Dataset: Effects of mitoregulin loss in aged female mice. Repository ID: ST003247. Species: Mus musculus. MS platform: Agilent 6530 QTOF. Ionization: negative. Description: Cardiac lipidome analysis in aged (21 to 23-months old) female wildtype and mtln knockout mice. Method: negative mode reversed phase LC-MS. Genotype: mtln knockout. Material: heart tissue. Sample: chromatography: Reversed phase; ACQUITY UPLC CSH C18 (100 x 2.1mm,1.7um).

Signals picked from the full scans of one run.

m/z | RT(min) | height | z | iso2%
670.6 | 10.97 | 2.1e3 | 1 | -
672.6 | 10.97 | 9.0e2 | 1 | -
748.6 | 11.00 | 7.1e2 | - | -
1009.7 | 11.04 | 8.1e2 | 1 | -
887.7 | 11.07 | 5.8e2 | 1 | -
795.6 | 11.08 | 1.4e3 | 1 | -
794.6 | 11.10 | 1.2e3 | - | -
585.3 | 11.11 | 5.9e2 | 1 | -
764.5 | 11.23 | 1.8e3 | 1 | -
682.6 | 11.23 | 6.2e2 | 1 | -
808.6 | 11.23 | 5.6e2 | - | -
703.6 | 11.26 | 6.2e2 | - | -
785.5 | 11.27 | 6.3e2 | 1 | -
802.6 | 11.28 | 1.1e3 | 1 | -
652.6 | 11.28 | 6.7e2 | - | -
686.6 | 11.34 | 9.9e2 | 1 | -
776.5 | 11.35 | 5.2e4 | 1 | 8
694.6 | 11.35 | 4.0e4 | 1 | 8
684.6 | 11.35 | 2.4e3 | 1 | -
711.6 | 11.36 | 2.8e3 | 1 | 12
762.6 | 11.36 | 7.1e2 | 1 | -
778.6 | 11.59 | 7.3e3 | 1 | 9
843.6 | 11.59 | 1.1e3 | 1 | -
696.6 | 11.60 | 2.7e3 | 1 | 13
1544.0 | 11.65 | 4.4e3 | 1 | -
772.0 | 11.65 | 1.0e3 | - | -
771.5 | 11.66 | 1.1e3 | 1 | -
794.6 | 11.67 | 1.4e3 | 1 | -
708.6 | 11.73 | 2.1e3 | 1 | 13
790.6 | 11.75 | 5.5e3 | 1 | -
1445.9 | 11.84 | 8.5e2 | 1 | -
1469.9 | 11.84 | 8.0e2 | 1 | -
1496.0 | 11.92 | 3.1e4 | 1 | -
747.5 | 11.92 | 5.0e3 | 1 | 6
748.0 | 11.92 | 4.6e3 | 1 | -
1517.9 | 11.92 | 1.0e3 | 1 | -
731.7 | 11.97 | 9.2e3 | 1 | 12
710.7 | 11.98 | 1.8e3 | 1 | 14
813.6 | 12.00 | 4.8e3 | 1 | 12
792.6 | 12.00 | 3.0e3 | 1 | -
585.3 | 12.04 | 6.8e2 | - | -
1522.0 | 12.05 | 1.1e3 | 1 | -
1546.0 | 12.05 | 6.3e2 | 1 | -
804.6 | 12.07 | 6.1e3 | 1 | 12
722.7 | 12.09 | 1.9e3 | - | -
1421.9 | 12.13 | 1.9e3 | 1 | -
1472.0 | 12.13 | 1.3e3 | 1 | -
1469.9 | 12.19 | 1.4e3 | 1 | -
1448.0 | 12.20 | 6.1e4 | 1 | -
723.5 | 12.20 | 7.2e3 | 1 | -
724.0 | 12.22 | 6.4e3 | 1 | -
724.7 | 12.31 | 2.2e3 | 1 | 13
806.6 | 12.32 | 1.9e3 | 1 | 14
1474.0 | 12.33 | 3.5e3 | 1 | -
736.5 | 12.35 | 6.0e2 | - | -
1498.0 | 12.36 | 8.8e3 | 1 | -
749.0 | 12.36 | 1.4e3 | - | -
748.5 | 12.37 | 1.7e3 | 1 | -
1524.0 | 12.43 | 7.7e2 | 1 | -
1424.0 | 12.57 | 1.1e3 | 1 | -
1450.0 | 12.63 | 2.6e4 | 1 | -
724.5 | 12.63 | 2.4e3 | 1 | -
725.0 | 12.63 | 2.1e3 | 1 | -
1472.0 | 12.64 | 1.1e3 | 1 | -
862.7 | 12.68 | 6.9e2 | 1 | -
1476.0 | 12.71 | 2.5e3 | 1 | -
1500.0 | 12.76 | 7.4e2 | 1 | -
1426.0 | 13.00 | 6.7e2 | 1 | -
1452.0 | 13.03 | 5.5e3 | 1 | -
726.0 | 13.04 | 6.7e2 | - | -
725.5 | 13.06 | 8.3e2 | 1 | -
1474.0 | 13.06 | 6.4e2 | 1 | -
1478.0 | 13.09 | 1.1e3 | 1 | -
276.8 | 13.28 | 6.5e2 | - | -
211.9 | 13.42 | 9.6e2 | - | -
181.1 | 13.51 | 7.0e2 | - | -
181.1 | 13.55 | 9.4e2 | - | -
276.8 | 13.76 | 9.4e2 | - | -
211.9 | 13.84 | 9.6e2 | - | -
181.1 | 13.92 | 1.0e3 | - | -
181.1 | 13.98 | 1.4e3 | - | -
113.0 | 13.99 | 4.1e3 | - | -
230.0 | 13.99 | 7.2e2 | - | -
249.0 | 14.00 | 6.0e2 | - | -
130.0 | 14.05 | 6.4e2 | - | -
1053.9 | 14.26 | 1.1e4 | 1 | 25
276.8 | 14.29 | 1.6e3 | - | -
211.9 | 14.31 | 1.1e3 | - | -
181.1 | 14.36 | 9.8e2 | - | -
113.0 | 14.38 | 3.3e3 | - | -
377.3 | 14.38 | 1.5e3 | 1 | 25
230.0 | 14.40 | 7.0e2 | - | -
130.0 | 14.41 | 5.9e2 | - | -
181.1 | 14.42 | 1.2e3 | - | -
1053.9 | 14.50 | 6.4e2 | 1 | -
932.9 | 14.57 | 7.1e2 | 1 | -
854.6 | 14.72 | 1.1e3 | 1 | -
774.5 | 14.72 | 8.1e2 | - | -
850.6 | 14.73 | 3.9e3 | 1 | 22
790.5 | 14.73 | 3.1e3 | 1 | 18
762.5 | 14.73 | 1.2e3 | 1 | -
746.5 | 14.73 | 7.8e2 | 1 | -
826.6 | 14.73 | 7.2e2 | 1 | -
788.5 | 14.73 | 6.6e2 | 1 | -
878.6 | 14.74 | 3.7e3 | 1 | 22
804.6 | 14.74 | 8.0e2 | 1 | -
1122.0 | 14.88 | 6.0e2 | 1 | -
1190.1 | 15.00 | 4.3e3 | 1 | -
131.0 | 15.05 | 1.0e3 | - | -
1258.1 | 15.09 | 1.2e4 | 1 | -
147.0 | 15.09 | 1.6e3 | - | -
444.6 | 15.17 | 8.8e2 | - | -
1326.2 | 15.18 | 3.4e3 | 1 | -
211.9 | 15.18 | 2.6e3 | - | -
276.8 | 15.25 | 3.3e3 | - | -
341.9 | 17.53 | 9.6e2 | - | -
249.0 | 17.66 | 1.3e3 | - | -
316.9 | 17.66 | 8.1e2 | - | -
181.0 | 17.66 | 6.1e2 | - | -
113.0 | 17.68 | 7.2e3 | - | -
